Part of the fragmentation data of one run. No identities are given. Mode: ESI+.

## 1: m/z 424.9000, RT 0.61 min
378.865(44); 360.851(423); 338.872(24); 298.111(24); 288.921(634); 220.934(850); 128.920(22); 114.905(23); 90.977(999)

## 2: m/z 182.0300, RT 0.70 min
182.029(25); 175.008(17); 173.028(12); 168.012(36); 159.984(11); 159.013(999); 158.972(21); 156.997(62); 154.982(18); 144.997(71); 144.961(16); 141.002(13); 140.960(16); 140.030(11); 139.988(11); 131.953(21); 130.982(137); 117.945(11); 116.966(179); 112.966(47); 98.955(11); 96.972(12); 80.945(37)

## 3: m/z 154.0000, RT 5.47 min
136.086(999); 130.989(738); 112.965(609); 112.087(882); 109.076(625); 95.060(659); 90.020(535)

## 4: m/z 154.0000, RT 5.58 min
137.071(588); 136.086(490); 130.989(939); 125.107(407); 112.978(999); 112.885(386); 112.087(726); 112.051(585); 93.075(413); 90.020(440)

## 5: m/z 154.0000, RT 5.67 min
148.863(278); 136.086(484); 130.989(283); 112.978(347); 112.086(274); 112.050(270); 95.060(999)

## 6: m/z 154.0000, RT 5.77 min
136.087(999); 130.989(522); 127.049(389); 109.075(370); 95.060(494); 90.020(325); 90.001(286); 83.060(323)

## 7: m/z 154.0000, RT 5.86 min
136.087(909); 130.988(604); 127.050(652); 121.957(535); 112.978(575); 112.087(967); 95.060(848); 90.020(999)

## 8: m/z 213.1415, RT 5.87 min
213.141(999); 197.110(90); 195.131(189); 195.094(9); 179.099(67); 147.022(29); 145.043(318); 143.997(26); 131.027(54); 129.048(210); 125.986(9); 113.016(17); 102.970(8); 95.016(10); 88.952(10); 88.076(13); 84.960(42)

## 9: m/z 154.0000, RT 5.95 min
136.086(999); 130.989(993); 112.978(712); 112.966(822); 112.087(556); 112.050(712); 95.060(587); 92.933(454); 89.963(523)

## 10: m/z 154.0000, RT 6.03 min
136.087(736); 130.989(999); 130.978(636); 127.050(525); 115.935(484); 112.978(677); 112.966(627); 112.087(579); 109.076(689); 95.060(792); 90.020(547); 83.060(504)

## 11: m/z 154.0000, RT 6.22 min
136.086(620); 130.989(628); 112.978(820); 112.086(569); 95.060(999)

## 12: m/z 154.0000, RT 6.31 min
136.087(900); 131.083(418); 112.978(674); 112.087(918); 112.050(520); 109.076(583); 95.060(999)

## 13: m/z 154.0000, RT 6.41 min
136.086(999); 130.989(612); 113.107(442); 112.087(727); 109.076(555); 95.060(867)

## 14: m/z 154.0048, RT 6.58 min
136.087(998); 130.988(465); 112.978(278); 112.087(999); 112.075(306); 99.006(268); 95.060(361); 90.019(469)

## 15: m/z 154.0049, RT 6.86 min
136.087(999); 136.077(298); 112.087(429); 109.076(291); 95.060(579)

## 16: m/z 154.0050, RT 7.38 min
146.147(271); 136.087(654); 113.071(295); 112.087(999); 109.076(442); 95.060(526)

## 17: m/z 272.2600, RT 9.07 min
272.258(289); 254.247(999); 118.086(13); 100.075(149); 86.060(53)

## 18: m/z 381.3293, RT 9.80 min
381.329(999); 365.296(33); 363.318(79); 347.286(24); 145.043(182); 131.027(19); 129.048(136); 113.016(8)

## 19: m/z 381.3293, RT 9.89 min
381.329(999); 365.298(34); 363.318(78); 347.286(28); 147.022(16); 145.042(184); 131.026(26); 129.048(145); 113.016(12)

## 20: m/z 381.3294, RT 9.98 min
381.329(999); 365.298(37); 363.318(64); 347.288(23); 147.022(10); 145.042(172); 131.027(26); 129.048(150); 113.016(12); 95.016(9)

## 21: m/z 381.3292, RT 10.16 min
381.329(999); 365.298(34); 363.319(75); 347.287(22); 147.021(12); 145.043(162); 131.027(28); 129.048(137); 113.016(11); 95.016(7)

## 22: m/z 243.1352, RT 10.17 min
243.136(999); 131.974(64); 82.056(50)

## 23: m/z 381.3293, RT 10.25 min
381.329(999); 365.298(37); 363.318(74); 347.287(31); 147.021(10); 145.043(187); 131.027(22); 129.048(150); 113.016(16); 95.016(8)

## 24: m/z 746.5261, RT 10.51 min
227.200(238); 184.073(999); 133.086(17); 125.000(49); 104.107(10); 89.060(35); 86.096(100)

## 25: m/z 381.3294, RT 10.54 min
381.329(999); 365.298(36); 363.318(73); 347.288(30); 345.272(5); 147.022(14); 145.043(170); 131.027(28); 129.048(140); 113.016(15); 95.016(7); 77.005(5)

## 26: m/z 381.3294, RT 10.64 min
381.329(999); 365.298(37); 363.319(70); 347.288(29); 345.275(5); 147.022(11); 145.043(168); 131.027(25); 129.048(134); 113.016(14); 95.016(6)

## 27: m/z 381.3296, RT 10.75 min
381.329(999); 365.298(39); 363.319(65); 347.288(23); 345.272(5); 147.022(8); 145.043(166); 131.027(20); 129.048(132); 113.016(14); 95.016(8)

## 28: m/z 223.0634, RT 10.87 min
223.064(999); 209.011(36); 207.032(117); 206.092(58); 192.978(18); 181.108(20); 164.081(87); 158.972(76); 140.972(16); 140.961(71); 124.087(15); 120.896(14); 112.967(90); 91.057(35); 89.060(83); 88.068(16); 82.945(29)

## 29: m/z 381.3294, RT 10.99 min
381.329(999); 365.298(47); 363.319(75); 347.288(31); 147.022(16); 145.043(189); 131.027(25); 129.048(132); 113.016(6); 109.101(8); 95.016(5); 89.059(6)

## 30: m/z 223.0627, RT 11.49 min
223.064(999); 209.012(34); 207.032(61); 206.093(101); 181.131(24); 181.108(40); 169.088(26); 164.081(188); 158.972(57); 149.023(26); 140.961(51); 133.086(49); 112.967(49); 111.968(29); 91.057(57); 89.060(117)

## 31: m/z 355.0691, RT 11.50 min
355.070(919); 303.019(117); 285.009(999); 268.978(230); 210.244(31); 164.118(31); 145.971(27); 139.057(31); 114.073(173); 104.079(47); 103.075(175); 95.085(40); 91.057(926)

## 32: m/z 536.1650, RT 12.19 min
503.106(37); 415.036(117); 359.028(86); 344.976(162); 322.077(18); 299.061(999); 283.030(72); 281.050(115); 266.998(12); 239.094(84); 227.022(10); 225.043(53); 223.063(43); 221.084(30); 190.071(15); 167.055(312); 149.045(155); 114.073(16); 91.057(134)

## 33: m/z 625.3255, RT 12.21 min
513.256(50); 464.564(31); 459.556(26); 447.347(45); 401.129(28); 282.273(26); 198.972(107); 182.978(118); 180.962(999); 152.967(113); 136.972(163); 122.957(918); 114.864(25); 111.117(121); 108.995(43); 106.962(99); 104.946(116); 91.909(27); 91.866(23); 78.967(409)

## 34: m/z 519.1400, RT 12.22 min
415.036(94); 359.028(77); 344.976(212); 342.997(15); 322.076(17); 299.061(999); 283.030(129); 281.050(106); 266.998(28); 239.095(86); 227.021(14); 225.042(47); 223.064(35); 221.085(24); 190.072(21); 167.055(400); 149.045(155); 114.073(30); 91.057(214)

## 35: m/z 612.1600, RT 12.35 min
373.079(60); 371.101(44); 355.070(477); 322.077(14); 303.020(22); 299.061(999); 297.081(119); 285.009(193); 283.029(55); 281.050(103); 268.978(35); 227.022(62); 225.043(327); 223.063(340); 167.056(15); 114.073(16); 91.057(146)

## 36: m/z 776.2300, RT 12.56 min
445.119(55); 429.088(228); 415.036(48); 373.080(107); 371.101(273); 359.028(650); 355.069(988); 344.976(63); 342.996(74); 341.017(53); 324.985(41); 303.019(87); 299.061(999); 297.082(79); 285.009(772); 283.030(71); 281.050(107); 268.978(130); 266.998(36); 239.094(67); 227.022(64); 225.043(366); 223.063(322); 167.055(312); 149.045(151); 114.073(97); 93.036(28); 91.057(899)

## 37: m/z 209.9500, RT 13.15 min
192.102(92); 168.989(93); 168.076(176); 163.976(34); 151.097(28); 151.086(72); 150.065(33); 146.029(201); 146.002(145); 145.992(412); 145.974(83); 145.964(49); 145.000(97); 144.982(26); 143.996(64); 127.991(80); 127.982(165); 126.989(33); 125.986(34); 122.985(61); 122.977(61); 104.974(159); 104.966(181); 102.970(63); 86.964(665); 86.956(999); 85.963(133); 84.960(426)

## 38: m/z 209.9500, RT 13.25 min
208.014(33); 192.101(51); 168.990(53); 168.076(186); 164.040(38); 151.086(45); 150.066(32); 146.030(443); 146.002(141); 145.992(386); 145.974(78); 145.000(65); 131.018(28); 128.019(40); 127.990(36); 127.982(129); 122.977(70); 120.981(30); 105.070(28); 104.974(118); 104.966(192); 102.970(52); 91.008(30); 87.044(48); 86.964(580); 86.956(999); 85.963(151); 84.960(324)

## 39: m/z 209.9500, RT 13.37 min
208.014(56); 192.101(74); 184.954(55); 168.077(53); 164.040(63); 146.030(510); 146.001(197); 145.992(261); 145.000(46); 143.996(39); 136.045(46); 127.990(68); 127.981(87); 122.977(48); 118.034(66); 104.974(69); 104.966(205); 86.964(676); 86.956(999); 85.963(49); 84.960(412); 79.913(37)
